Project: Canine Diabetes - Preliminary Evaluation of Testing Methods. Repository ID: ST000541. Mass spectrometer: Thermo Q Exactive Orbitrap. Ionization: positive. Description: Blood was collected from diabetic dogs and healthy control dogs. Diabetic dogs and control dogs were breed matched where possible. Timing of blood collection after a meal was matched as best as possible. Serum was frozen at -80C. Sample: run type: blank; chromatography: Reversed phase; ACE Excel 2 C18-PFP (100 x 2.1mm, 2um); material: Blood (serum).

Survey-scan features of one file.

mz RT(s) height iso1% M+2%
153.0888 3 4.0e5 - -
143.0672 3 3.2e5 - -
173.9562 4 6.5e5 - -
127.0612 4 3.4e5 - -
126.0772 4 2.8e5 - -
140.0566 4 2.3e5 - -
151.0724 4 2.0e5 - -
103.0614 4 1.2e5 - -
100.0504 4 1.2e5 - -
118.5268 4 1.0e5 - -
100.0109 4 7.3e5 - -
103.0865 4 6.7e5 - -
120.0147 4 6.2e5 17 -
406.2492 4 5.4e5 - -
836.6151 4 5.2e5 56 -
87.0917 4 5.0e5 - -
108.0684 4 4.2e5 - -
806.5675 4 3.3e5 - -
108.5178 4 3.3e5 - -
87.0554 4 3.2e5 - -
197.0007 4 3.1e5 - -
121.0507 4 3.0e5 - -
140.0817 4 2.8e5 - -
834.5986 4 2.6e5 - -
780.5500 4 2.3e5 - -
794.6049 4 2.3e5 - -
107.0603 4 2.0e5 - -
163.0974 4 1.9e5 - -
832.5814 4 1.8e5 - -
126.0660 4 1.7e5 - -
84.0555 4 1.5e5 - -
241.8831 4 1.4e5 - -
280.9149 4 1.4e5 - -
137.9981 4 1.1e5 - -
93.5031 4 1.1e5 - -
114.5174 4 1.1e5 - -
100.0138 4 6.6e5 - -
226.0114 4 6.5e5 - -
242.2834 4 6.5e5 - -
91.0085 4 5.5e5 - -
132.0353 4 5.4e5 - -
113.5181 4 4.6e5 - -
133.5299 4 4.5e5 - -
165.0905 4 4.5e5 - -
431.7544 4 4.5e5 - -
105.0421 4 4.4e5 - -
418.7470 4 4.1e5 - -
166.0973 4 3.7e5 - -
205.0167 4 3.7e5 - -
165.1133 4 3.6e5 - -
88.1120 4 3.6e5 - -
254.9148 4 3.2e5 - -
118.0277 4 3.1e5 - -
228.0070 4 2.8e5 - -
445.7702 4 2.7e5 - -
369.3512 4 2.4e5 - -
337.1667 4 2.3e5 - -
506.3616 4 2.2e5 - -
131.0815 4 2.1e5 - -
165.9827 4 2.1e5 - -
143.0812 4 1.7e5 - -
115.0863 4 1.7e5 - -
123.0914 4 1.5e5 - -
121.0637 4 1.4e5 - -
78.5003 4 1.4e5 - -
209.9457 4 1.3e5 - -
140.9955 4 6.7e5 - -
101.5086 4 6.6e5 - -
77.5001 4 5.7e5 - -
92.5032 4 5.0e5 - -
91.0055 4 4.3e5 - -
142.9910 4 3.4e5 - -
145.9540 4 3.0e5 - -
70.9911 4 2.5e5 - -
122.0963 4 2.5e5 - -
185.9825 4 2.3e5 - -
147.9758 4 2.2e5 - -
92.0061 4 2.2e5 - -
94.0650 4 2.0e5 - -
79.9965 4 1.9e5 - -
115.9641 4 1.5e5 - -
116.5291 4 1.5e5 - -
126.0330 4 1.3e5 - -
200.9953 4 7.2e5 - -
154.4854 4 6.8e5 - -
105.5197 4 6.8e5 - -
87.0041 4 6.4e5 - -
107.5173 4 6.4e5 - -
163.9907 4 6.4e5 20 -
300.9199 4 5.5e5 - -
168.9874 4 5.5e5 - -
153.9929 4 5.2e5 - -
137.9873 4 4.6e5 - -
152.9945 4 4.4e5 - -
122.9639 4 4.2e5 - -
138.4950 4 4.0e5 - -
196.0166 4 4.0e5 - -
77.0010 4 3.9e5 - -
163.4908 4 3.8e5 - -
234.9561 4 3.8e5 - -
271.9159 4 3.7e5 - -
327.9176 4 3.6e5 - -
96.9606 4 3.2e5 - -
119.5226 4 3.1e5 - -
201.9905 4 2.9e5 - -
96.5145 4 2.7e5 - -
259.8931 4 2.7e5 - -
223.9878 4 2.5e5 - -
312.9425 4 2.5e5 - -
286.8915 4 2.2e5 - -
155.9738 4 2.2e5 - -
117.5292 4 2.1e5 - -
72.9369 4 2.0e5 - -
100.0756 4 1.8e5 - -
147.0303 4 1.8e5 - -
95.0438 4 1.8e5 - -
126.0911 4 1.8e5 - -
223.0138 4 1.7e5 - -
108.0154 4 1.2e5 - -
82.0193 4 1.1e5 - -
195.9931 4 6.3e5 - -
116.5240 4 4.5e5 - -
149.9877 4 3.6e5 - -
119.0135 4 3.3e5 - -
125.5294 4 3.0e5 - -
147.9703 4 2.5e5 - -
108.0228 4 2.2e5 - -
75.0553 4 1.7e5 - -
72.0445 4 1.1e5 - -
142.9774 4 9.9e4 - -
178.9902 4 9.8e4 - -
167.9982 5 3.4e5 - -
169.9973 5 1.8e5 - -
156.9657 5 1.4e5 - -
72.0808 5 1.0e5 - -
129.0656 5 9.2e4 - -
218.9836 5 1.0e5 - -
226.9511 5 9.5e4 - -
134.0446 5 9.1e4 - -
104.1069 6 5.4e5 - -
84.0444 6 1.4e5 - -
211.0021 6 9.4e4 - -
172.9768 7 1.8e5 - -
80.0495 7 1.2e5 - -
111.0552 7 9.7e4 - -
90.5069 8 1.5e5 - -
98.0601 8 9.3e4 - -
76.0393 8 1.3e5 - -
97.0396 8 1.0e5 - -
130.0862 8 1.6e5 - -
97.0648 8 2.3e5 - -
161.0498 9 1.4e5 - -
131.9740 9 1.8e5 - -
108.0444 9 1.5e5 - -
185.0229 9 6.8e5 5 -
113.0345 9 1.5e5 - -
141.1272 9 1.4e5 - -
163.0454 9 1.8e5 - -
91.5423 9 1.1e5 - -
85.0648 10 3.5e5 - -
86.0601 10 2.0e5 - -
102.0628 10 1.4e5 - -
83.0492 10 1.3e5 - -
85.0284 10 2.7e5 - -
71.0492 10 1.1e5 - -
96.0025 10 1.9e5 - -
120.0442 10 1.0e5 - -
94.0054 11 5.4e5 - -
113.0960 11 3.5e5 - -
112.0756 11 1.1e5 - -
113.0596 11 6.8e5 7 -
111.0804 11 4.7e5 9 -
176.9716 11 4.0e5 - -
99.0804 11 3.2e5 - -
186.9559 11 2.9e5 - -
116.0705 11 2.6e5 - -
122.0600 11 1.1e5 - -
131.0701 11 1.6e5 - -
107.0491 12 9.9e4 - -
157.1221 12 3.9e5 - -
127.1116 12 3.3e5 10 -
102.0912 12 2.7e5 - -
109.1011 12 2.3e5 - -
139.1116 12 2.3e5 12 -
112.0392 12 1.5e5 - -
81.0699 12 1.4e5 - -
149.0360 12 1.3e5 - -
126.0549 12 1.0e5 - -
125.0960 12 4.3e5 - -
139.0753 12 2.2e5 - -
99.0441 13 4.1e5 - -
114.0549 13 3.8e5 - -
88.0393 13 2.7e5 - -
128.0705 13 2.2e5 - -
83.0855 13 1.1e5 - -
89.0598 13 1.0e5 - -
141.0908 13 3.7e5 - -
117.0545 13 3.0e5 - -
153.0908 13 1.3e5 - -
169.1220 13 9.6e4 - -
101.0345 13 9.3e4 - -
103.0753 13 9.2e4 - -
200.9953 13 7.0e5 - -
88.0757 13 4.6e5 - -
100.0392 13 2.4e5 - -
157.0857 13 1.8e5 - -
95.0855 13 1.5e5 - -
153.1271 13 1.2e5 - -
127.0753 14 5.2e5 - -
125.0597 14 2.2e5 - -
127.0389 14 1.0e5 - -
171.1012 15 1.1e5 - -
102.0549 16 3.0e5 - -
104.0341 16 1.3e5 - -
155.1064 16 1.8e5 - -
103.0501 16 1.7e5 - -
102.0206 16 1.2e5 - -
145.9538 16 1.2e5 - -
115.0389 17 2.3e5 - -
103.0389 17 1.7e5 - -
130.0498 17 1.2e5 - -
123.1167 17 1.2e5 - -
171.1376 17 2.2e5 - -
120.0555 17 9.0e4 - -
111.0439 17 2.0e5 - -
143.0701 17 2.5e5 - -
142.9617 17 1.3e5 - -
117.5416 17 8.8e4 - -
177.9794 18 3.6e5 - -
120.0766 18 1.8e5 - -
185.1533 18 1.2e5 - -
157.9928 18 9.2e4 - -
129.0547 21 3.0e5 6 -
171.1488 21 1.6e5 - -
118.0498 21 1.0e5 - -
135.9452 21 1.8e5 - -
161.9689 23 1.9e5 - -
142.9617 24 1.3e5 - -
142.9612 25 1.1e5 - -
142.9615 27 1.4e5 - -
167.9768 28 9.3e4 - -
163.9645 31 1.0e5 - -
139.9820 32 6.4e5 - -
200.9719 32 9.8e4 - -
116.0526 32 1.3e5 - -
142.9616 33 1.4e5 - -
123.0441 33 1.1e5 - -
157.9736 33 2.8e5 - -
149.9402 33 1.1e5 - -
164.9478 33 1.1e5 - -
136.9530 34 6.1e5 - -
139.9631 34 4.7e5 - -
100.9315 34 1.1e5 - -
247.9426 34 8.9e4 - -
172.0181 34 2.4e5 - -
124.0186 34 1.8e5 - -
97.9684 34 1.1e5 - -
162.0339 34 9.5e4 - -
89.0346 34 2.0e5 - -
106.0078 34 1.8e5 - -
198.0004 34 3.8e5 - -
147.0348 34 8.7e4 - -
179.0602 35 1.4e5 - -
138.0340 35 7.3e5 - -
207.9848 35 2.1e5 - -
116.9661 35 2.1e5 - -
204.0271 35 1.1e5 - -
116.9756 35 1.1e5 - -
171.0343 35 9.4e4 - -
161.0498 35 5.6e5 7 -
166.0287 35 3.6e5 - -
184.9689 35 3.2e5 - -
70.5141 35 1.2e5 - -
113.0233 35 9.4e4 - -
174.9845 35 3.4e5 - -
208.9544 35 1.6e5 - -
113.5286 35 9.6e4 - -
100.0291 36 2.8e5 - -
169.0454 36 2.3e5 - -
134.0028 36 2.0e5 - -
194.9743 36 1.5e5 - -
102.5182 36 1.2e5 - -
199.0289 36 8.8e4 - -
108.5363 36 7.1e5 - -
185.0230 36 6.4e5 5 -
153.9483 36 3.5e5 - -
86.9927 36 2.9e5 - -
102.5354 36 2.7e5 - -
118.9839 36 2.2e5 - -
231.9702 36 1.8e5 - -
106.5389 36 1.5e5 - -
94.0450 36 1.5e5 - -
273.9541 36 1.1e5 - -
144.9471 36 1.1e5 - -
139.0178 36 1.0e5 - -
97.0284 36 7.2e5 - -
122.0191 36 6.8e5 - -
150.0139 36 5.9e5 - -
146.0296 36 4.9e5 10 14
167.9630 36 3.8e5 - -
91.0243 36 3.5e5 - -
144.9919 36 2.8e5 19 -
88.5248 36 2.7e5 - -
203.0334 36 2.6e5 - -
99.0033 36 2.1e5 - -
91.5237 36 2.1e5 - -
83.5359 36 2.0e5 - -
190.0021 36 1.9e5 - -
156.0139 36 1.8e5 - -
93.0153 36 1.7e5 - -
171.9586 36 1.6e5 - -
126.9366 36 1.3e5 - -
116.0018 36 1.1e5 - -
225.9952 36 1.1e5 - -
169.9759 36 1.0e5 - -
100.5291 36 9.8e4 - -
163.0027 36 9.3e4 - -
105.0032 36 6.8e5 14 16
151.9494 36 5.1e5 - -
79.5195 36 4.2e5 - -
97.9913 36 3.8e5 - -
190.9789 36 3.7e5 - -
97.5337 36 2.4e5 - -
192.9758 36 2.3e5 - -
126.9980 36 2.3e5 - -
169.9599 36 2.2e5 - -
82.0223 36 1.9e5 - -
90.0197 36 1.8e5 - -
187.9864 36 1.6e5 - -
88.5208 36 1.6e5 - -
119.0010 36 1.3e5 - -
195.9678 36 1.2e5 - -
91.5423 36 1.2e5 - -
100.0245 36 1.1e5 - -
177.9574 36 9.6e4 - -
114.4973 36 9.2e4 - -
179.9899 36 8.9e4 - -
132.0034 36 3.0e5 - -
132.9980 36 2.0e5 - -
104.5233 36 1.6e5 - -
83.0372 36 1.5e5 - -
70.5142 36 1.2e5 - -
214.9169 37 2.3e5 - -
168.0159 37 1.3e5 - -
106.9630 37 9.1e4 - -
232.9276 37 3.0e5 - -
255.9437 37 1.8e5 - -
193.9733 37 3.5e5 - -
282.9042 37 2.9e5 - -
350.8917 37 2.1e5 - -
211.9840 37 1.8e5 - -
128.9737 37 1.7e5 - -
142.9478 37 1.6e5 - -
418.8788 37 1.5e5 - -
486.8661 37 8.8e4 - -
224.9554 37 2.9e5 - -
204.9569 37 2.4e5 - -
134.9662 37 2.4e5 - -
198.9570 37 1.6e5 - -
236.9061 37 1.5e5 - -
164.9296 37 1.4e5 - -
140.9711 37 1.1e5 - -
168.9661 38 6.7e5 - -
560.8707 38 4.0e5 - -
156.9483 38 3.5e5 - -
272.9439 38 2.3e5 - -
304.9399 38 2.0e5 - -
304.8936 38 1.6e5 - -
340.9311 38 1.3e5 - -
332.9345 38 1.3e5 - -
264.9481 38 9.7e4 - -
492.8833 38 5.4e5 9 -
628.8579 38 3.3e5 - -
696.8453 38 3.2e5 - -
764.8323 38 2.3e5 - -
631.8663 38 1.9e5 - -
832.8206 38 1.7e5 - -
900.8069 38 1.5e5 - -
733.8474 38 1.4e5 - -
665.8603 38 2.3e5 - -
699.8535 38 2.2e5 - -
597.8721 38 1.8e5 - -
118.9715 38 1.7e5 - -
563.8788 38 1.2e5 - -
937.8086 38 8.9e4 - -
138.0523 38 1.4e5 - -
152.0315 38 1.4e5 - -
151.0726 38 3.6e5 - -
181.0830 38 1.7e5 - -
767.8409 38 1.5e5 30 -
801.8348 38 1.4e5 - -
135.0027 38 1.2e5 - -
835.8277 38 1.1e5 29 -
608.8756 38 1.1e5 - -
124.0367 38 3.6e5 - -
771.3519 38 3.5e5 147 -
601.3822 38 3.2e5 45 -
737.3575 38 3.0e5 51 -
110.0211 38 2.6e5 - -
96.0419 38 2.3e5 - -
